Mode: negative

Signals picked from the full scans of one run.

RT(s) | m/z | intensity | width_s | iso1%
1114 | 671.538 | 6.5e0 | 8 | -
1114 | 212.827 | 6.1e0 | 7 | -
1115 | 401.717 | 8.1e0 | 8 | -
1116 | 303.782 | 3.1e1 | 24 | -
1117 | 103.920 | 1.4e1 | 19 | -
1117 | 517.607 | 1.2e1 | 6 | -
1117 | 538.572 | 4.1e0 | 11 | -
1118 | 233.817 | 1.0e1 | 12 | -
1119 | 309.788 | 1.7e1 | 7 | -
1119 | 366.714 | 1.2e1 | 14 | -
1119 | 389.826 | 6.1e0 | 10 | -
1119 | 534.636 | 5.1e0 | 11 | -
1120 | 148.902 | 1.9e1 | 6 | -
1120 | 142.894 | 1.4e1 | 12 | -
1120 | 606.601 | 1.0e1 | 5 | -
1120 | 455.683 | 9.1e0 | 7 | -
1120 | 528.682 | 9.1e0 | 15 | -
1121 | 394.831 | 1.6e1 | 6 | -
1121 | 534.710 | 1.4e1 | 10 | -
1121 | 145.898 | 1.3e1 | 12 | -
1121 | 443.677 | 1.0e1 | 11 | -
1122 | 307.780 | 2.8e1 | 12 | -
1122 | 536.715 | 1.0e1 | 10 | -
1122 | 178.851 | 1.0e1 | 11 | -
1122 | 324.748 | 7.3e0 | 9 | -
1123 | 296.793 | 1.7e1 | 17 | -
1125 | 261.830 | 1.1e1 | 14 | -
1125 | 184.888 | 9.1e0 | 9 | -
1125 | 188.889 | 7.1e0 | 7 | -
1126 | 148.899 | 2.4e1 | 10 | -
1126 | 220.828 | 1.5e1 | 9 | -
1126 | 502.614 | 5.8e0 | 12 | -
1127 | 262.817 | 1.9e1 | 7 | -
1127 | 451.682 | 1.4e1 | 15 | -
1127 | 222.823 | 6.9e0 | 13 | -
1128 | 216.826 | 1.3e1 | 7 | -
1128 | 600.574 | 6.1e0 | 6 | -
1129 | 190.884 | 1.8e1 | 17 | -
1129 | 453.689 | 1.7e1 | 17 | -
1129 | 591.558 | 8.1e0 | 8 | -
1131 | 301.793 | 2.0e1 | 10 | -
1131 | 244.856 | 1.1e1 | 6 | -
1131 | 630.619 | 4.1e0 | 5 | -
1132 | 393.824 | 1.4e1 | 15 | -
1132 | 462.645 | 7.1e0 | 12 | -
1133 | 390.835 | 1.6e1 | 8 | -
1133 | 448.664 | 1.2e1 | 7 | -
1134 | 298.786 | 1.4e1 | 6 | -
1134 | 243.855 | 1.1e1 | 10 | -
1135 | 300.781 | 3.0e1 | 8 | -
1135 | 184.887 | 1.2e1 | 6 | -
1136 | 363.725 | 1.3e1 | 8 | -
1136 | 632.621 | 5.1e0 | 9 | -
1137 | 359.717 | 1.2e1 | 16 | -
1137 | 669.557 | 7.1e0 | 10 | -
1137 | 395.687 | 7.1e0 | 6 | -
1139 | 390.820 | 2.1e1 | 9 | -
1139 | 357.721 | 1.1e1 | 7 | -
1139 | 188.885 | 1.0e1 | 29 | -
1139 | 534.691 | 8.1e0 | 9 | -
1139 | 176.850 | 7.1e0 | 14 | -
1139 | 526.664 | 7.1e0 | 9 | -
1139 | 503.616 | 6.1e0 | 9 | -
1139 | 230.815 | 5.1e0 | 9 | -
1140 | 301.787 | 2.1e1 | 5 | -
1140 | 218.822 | 1.1e1 | 4 | -
1143 | 259.819 | 8.1e0 | 10 | -
1144 | 247.938 | 2.6e1 | 62 | -
1144 | 242.859 | 8.7e0 | 6 | -
1145 | 144.897 | 2.4e1 | 12 | -
1145 | 229.823 | 5.1e0 | 8 | -
1146 | 451.693 | 1.2e1 | 7 | -
1146 | 116.927 | 1.0e1 | 8 | -
1147 | 307.780 | 2.7e1 | 11 | -
1147 | 497.696 | 4.1e0 | 7 | -
1148 | 145.899 | 1.2e1 | 14 | -
1148 | 180.859 | 6.3e0 | 8 | -
1149 | 302.787 | 3.0e1 | 8 | -
1149 | 527.612 | 8.6e0 | 7 | -
1149 | 350.780 | 3.0e0 | 7 | -
1150 | 218.824 | 1.9e1 | 7 | -
1150 | 261.830 | 1.1e1 | 11 | -
1151 | 362.717 | 1.4e1 | 7 | -
1151 | 312.779 | 1.0e1 | 10 | -
1151 | 516.592 | 5.1e0 | 7 | -
1152 | 305.871 | 5.1e0 | 7 | -
1153 | 299.787 | 1.2e1 | 12 | -
1153 | 449.671 | 1.0e1 | 8 | -
1153 | 274.793 | 7.3e0 | 8 | -
1153 | 248.863 | 4.1e0 | 6 | -
1154 | 217.825 | 1.1e1 | 17 | -
1155 | 144.894 | 1.8e1 | 13 | -
1155 | 137.005 | 1.7e1 | 19 | -
1155 | 363.709 | 1.3e1 | 7 | -
1155 | 146.943 | 9.1e0 | 10 | -
1156 | 392.825 | 1.9e1 | 69 | -
1156 | 310.778 | 1.9e1 | 10 | -
1156 | 178.848 | 1.2e1 | 15 | -
1156 | 243.811 | 5.1e0 | 11 | -
1158 | 305.786 | 2.9e1 | 8 | -
1159 | 391.814 | 1.5e1 | 8 | -
1159 | 779.531 | 4.1e0 | 5 | -
1160 | 115.920 | 5.1e0 | 10 | -
1160 | 272.787 | 4.1e0 | 6 | -
1161 | 307.785 | 2.6e1 | 13 | -
1161 | 102.952 | 1.2e1 | 7 | -
1161 | 452.782 | 8.1e0 | 7 | -
1161 | 597.568 | 7.1e0 | 17 | -
1162 | 308.784 | 3.0e1 | 4 | -
1162 | 166.898 | 7.1e0 | 9 | -
1166 | 238.856 | 3.0e0 | 7 | -
